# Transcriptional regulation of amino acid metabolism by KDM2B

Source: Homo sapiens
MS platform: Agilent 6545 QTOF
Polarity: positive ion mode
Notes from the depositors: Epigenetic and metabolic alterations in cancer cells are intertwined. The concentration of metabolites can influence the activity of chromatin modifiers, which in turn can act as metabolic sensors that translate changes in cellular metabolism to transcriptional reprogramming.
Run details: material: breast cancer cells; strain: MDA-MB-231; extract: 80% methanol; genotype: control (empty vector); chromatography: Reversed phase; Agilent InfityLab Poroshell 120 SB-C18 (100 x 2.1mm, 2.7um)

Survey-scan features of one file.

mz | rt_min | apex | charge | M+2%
103.131 | 5.91 | 1.7e5 | - | -
143.106 | 5.92 | 3.9e5 | - | -
527.180 | 5.92 | 2.5e5 | 1 | -
150.128 | 5.92 | 1.9e5 | - | -
246.169 | 5.94 | 5.9e5 | - | -
419.197 | 5.94 | 3.5e5 | 2 | -
185.153 | 5.94 | 1.8e5 | - | -
180.065 | 5.95 | 1.1e6 | - | -
87.081 | 5.95 | 2.9e5 | - | -
181.028 | 5.95 | 1.7e5 | - | -
247.074 | 5.99 | 3.7e5 | - | -
264.144 | 6.00 | 2.2e5 | - | -
103.087 | 6.01 | 3.4e5 | - | -
235.180 | 6.01 | 2.4e5 | - | -
218.138 | 6.01 | 2.1e5 | - | -
217.097 | 6.02 | 5.6e5 | - | -
601.335 | 6.02 | 2.5e5 | 1 | -
235.169 | 6.03 | 2.6e5 | - | -
457.252 | 6.03 | 2.5e5 | 2 | -
248.148 | 6.06 | 2.8e5 | - | -
227.102 | 6.06 | 2.2e5 | - | -
185.117 | 6.06 | 1.7e5 | - | -
249.042 | 6.07 | 2.3e5 | - | -
644.336 | 6.07 | 2.1e5 | 1 | -
335.105 | 6.09 | 1.1e6 | 1 | 4
354.175 | 6.09 | 1.8e5 | - | -
320.206 | 6.10 | 2.7e5 | 1 | -
219.031 | 6.14 | 5.9e5 | - | -
254.102 | 6.14 | 4.0e5 | 1 | -
83.086 | 6.14 | 1.8e5 | - | -
424.170 | 6.16 | 1.8e5 | 1 | -
260.148 | 6.17 | 2.4e5 | - | -
91.039 | 6.17 | 2.1e5 | - | -
533.780 | 6.20 | 5.1e5 | 2 | -
87.092 | 6.20 | 2.7e5 | - | -
181.028 | 6.20 | 2.0e5 | - | -
185.117 | 6.20 | 1.7e5 | - | -
314.180 | 6.21 | 2.9e5 | 1 | -
338.170 | 6.21 | 2.7e5 | 1 | -
194.007 | 6.22 | 3.5e5 | - | -
104.107 | 6.23 | 6.5e5 | - | -
283.175 | 6.23 | 3.9e5 | - | -
185.153 | 6.23 | 1.7e5 | - | -
295.129 | 6.24 | 1.2e6 | 1 | -
230.138 | 6.24 | 1.9e5 | - | -
125.039 | 6.26 | 2.0e5 | - | -
329.149 | 6.27 | 2.2e5 | - | -
653.306 | 6.29 | 8.7e5 | 2 | -
786.165 | 6.29 | 3.8e5 | 1 | -
210.989 | 6.30 | 2.5e5 | - | -
304.191 | 6.31 | 1.4e6 | - | -
334.058 | 6.31 | 1.1e6 | 1 | 5
259.133 | 6.31 | 8.8e5 | - | -
104.071 | 6.31 | 7.0e5 | - | -
202.107 | 6.31 | 6.2e5 | - | -
256.115 | 6.31 | 5.5e5 | 1 | -
216.122 | 6.31 | 4.5e5 | - | -
321.202 | 6.31 | 3.7e5 | - | -
349.194 | 6.31 | 3.4e5 | 1 | -
245.186 | 6.31 | 1.7e5 | - | -
333.050 | 6.33 | 2.8e5 | - | -
120.979 | 6.33 | 2.1e5 | - | -
274.145 | 6.33 | 1.9e5 | 1 | -
272.088 | 6.33 | 1.8e5 | - | -
87.081 | 6.34 | 2.9e5 | - | -
173.028 | 6.36 | 5.1e5 | - | -
263.142 | 6.36 | 4.8e5 | - | -
481.207 | 6.38 | 3.5e5 | 2 | -
122.974 | 6.38 | 2.3e5 | - | -
216.195 | 6.41 | 2.6e5 | - | -
409.208 | 6.44 | 4.1e5 | 1 | -
249.042 | 6.48 | 1.9e5 | - | -
185.117 | 6.48 | 1.7e5 | - | -
169.122 | 6.50 | 3.1e5 | - | -
260.149 | 6.50 | 2.6e5 | - | -
276.144 | 6.50 | 2.1e5 | - | -
701.333 | 6.51 | 1.9e5 | 2 | -
123.055 | 6.52 | 2.5e5 | - | -
180.102 | 6.52 | 2.0e5 | - | -
332.206 | 6.55 | 5.0e5 | 1 | -
195.185 | 6.55 | 2.3e5 | - | -
190.053 | 6.55 | 2.1e5 | - | -
239.138 | 6.60 | 1.5e6 | 1 | -
364.702 | 6.62 | 7.0e5 | 2 | -
235.180 | 6.63 | 3.9e5 | - | -
392.180 | 6.63 | 3.7e5 | 1 | -
251.665 | 6.64 | 1.1e6 | 2 | -
502.322 | 6.64 | 4.6e5 | 1 | -
149.117 | 6.64 | 4.1e5 | - | -
131.154 | 6.64 | 2.8e5 | - | -
190.107 | 6.65 | 8.5e5 | - | -
144.102 | 6.65 | 2.1e5 | - | -
287.080 | 6.66 | 7.0e5 | - | -
332.138 | 6.66 | 3.8e5 | 1 | -
87.092 | 6.66 | 2.9e5 | - | -
169.086 | 6.67 | 4.4e5 | - | -
152.008 | 6.67 | 1.7e5 | - | -
194.117 | 6.69 | 4.9e5 | - | -
415.229 | 6.69 | 2.1e5 | - | -
632.798 | 6.70 | 3.2e5 | 2 | -
319.194 | 6.70 | 2.5e5 | - | -
153.091 | 6.72 | 3.3e5 | - | -
301.187 | 6.73 | 3.1e5 | 2 | -
216.159 | 6.73 | 2.8e5 | - | -
127.075 | 6.73 | 2.5e5 | - | -
220.118 | 6.76 | 7.8e5 | 1 | -
332.206 | 6.78 | 4.4e5 | - | -
290.159 | 6.80 | 1.0e6 | 1 | -
442.593 | 6.80 | 4.1e5 | 3 | -
457.111 | 6.81 | 4.5e5 | 1 | -
358.206 | 6.81 | 3.3e5 | 1 | -
194.007 | 6.81 | 3.3e5 | - | -
116.071 | 6.83 | 7.9e5 | - | -
177.980 | 6.83 | 4.6e5 | - | -
327.200 | 6.83 | 3.5e5 | 1 | -
529.296 | 6.83 | 1.9e5 | 1 | -
682.328 | 6.83 | 1.8e5 | 2 | -
245.185 | 6.84 | 1.1e6 | - | -
219.185 | 6.85 | 2.2e5 | - | -
262.165 | 6.86 | 4.8e5 | - | -
95.086 | 6.87 | 6.8e5 | - | -
131.107 | 6.88 | 5.7e5 | - | -
329.148 | 6.90 | 1.3e6 | 1 | 3
243.134 | 6.90 | 3.6e5 | - | -
609.272 | 6.93 | 2.9e5 | 1 | -
219.112 | 6.96 | 4.6e5 | - | -
235.169 | 6.99 | 2.9e5 | - | -
180.080 | 6.99 | 2.8e5 | - | -
276.144 | 6.99 | 2.1e5 | - | -
489.271 | 7.00 | 1.8e5 | 2 | -
381.205 | 7.01 | 1.7e5 | 2 | -
450.760 | 7.02 | 3.6e5 | 2 | -
194.175 | 7.03 | 1.1e6 | - | -
166.143 | 7.05 | 8.5e5 | - | -
350.084 | 7.05 | 2.8e5 | 1 | 14
192.101 | 7.06 | 3.6e5 | - | -
145.122 | 7.10 | 2.9e5 | - | -
201.138 | 7.10 | 2.5e5 | - | -
306.191 | 7.13 | 5.6e5 | - | -
127.112 | 7.13 | 3.4e5 | - | -
507.211 | 7.13 | 1.8e5 | - | -
766.854 | 7.14 | 3.3e5 | 2 | -
278.159 | 7.14 | 2.6e5 | - | -
302.207 | 7.15 | 3.7e5 | 1 | -
138.091 | 7.15 | 2.0e5 | - | -
125.096 | 7.17 | 2.1e5 | - | -
240.086 | 7.17 | 1.8e5 | - | -
364.188 | 7.19 | 2.2e5 | - | -
459.254 | 7.19 | 2.1e5 | 1 | -
301.187 | 7.20 | 8.2e5 | 2 | -
200.200 | 7.20 | 3.2e5 | - | -
457.265 | 7.20 | 2.7e5 | 1 | -
183.101 | 7.20 | 2.2e5 | - | -
254.102 | 7.21 | 3.1e5 | - | -
295.927 | 7.21 | 2.6e5 | - | -
94.065 | 7.21 | 2.2e5 | - | -
127.075 | 7.22 | 2.4e5 | - | -
243.133 | 7.23 | 6.2e5 | - | -
194.117 | 7.23 | 4.8e5 | 1 | -
169.122 | 7.24 | 3.3e5 | - | -
257.114 | 7.27 | 4.7e5 | - | -
587.235 | 7.31 | 2.3e5 | 1 | -
334.185 | 7.31 | 1.8e5 | - | -
294.191 | 7.32 | 5.5e5 | - | -
402.233 | 7.34 | 3.4e5 | 1 | -
371.227 | 7.35 | 2.9e5 | - | -
416.284 | 7.35 | 1.8e5 | 1 | -
348.201 | 7.36 | 4.0e5 | - | -
203.138 | 7.36 | 1.9e5 | - | -
432.260 | 7.36 | 1.7e5 | - | -
376.233 | 7.38 | 6.1e5 | - | -
185.974 | 7.38 | 3.0e5 | - | -
334.221 | 7.42 | 3.5e5 | 1 | -
130.963 | 7.44 | 3.7e5 | - | -
194.154 | 7.45 | 4.7e5 | - | -
272.149 | 7.45 | 3.0e5 | 1 | -
300.180 | 7.45 | 2.7e5 | - | -
84.960 | 7.45 | 1.9e5 | - | -
166.144 | 7.46 | 4.4e5 | - | -
314.710 | 7.46 | 3.2e5 | - | -
107.070 | 7.46 | 1.7e5 | - | -
169.085 | 7.50 | 2.9e5 | - | -
478.271 | 7.52 | 1.8e5 | 2 | -
244.154 | 7.57 | 1.9e5 | - | -
205.987 | 7.58 | 4.7e5 | - | -
121.586 | 7.59 | 1.7e5 | - | -
503.281 | 7.62 | 2.4e5 | 1 | -
288.180 | 7.63 | 4.9e5 | 1 | -
279.169 | 7.63 | 3.9e5 | - | -
316.211 | 7.63 | 2.5e5 | 1 | -
103.131 | 7.63 | 2.5e5 | - | -
125.039 | 7.63 | 1.7e5 | - | -
190.180 | 7.63 | 1.7e5 | - | -
320.206 | 7.64 | 1.7e5 | - | -
782.866 | 7.65 | 2.1e5 | 2 | -
685.712 | 7.66 | 2.3e5 | 3 | -
185.117 | 7.66 | 2.1e5 | - | -
260.185 | 7.67 | 5.9e5 | - | -
204.123 | 7.70 | 7.9e5 | - | -
216.195 | 7.70 | 2.2e5 | - | -
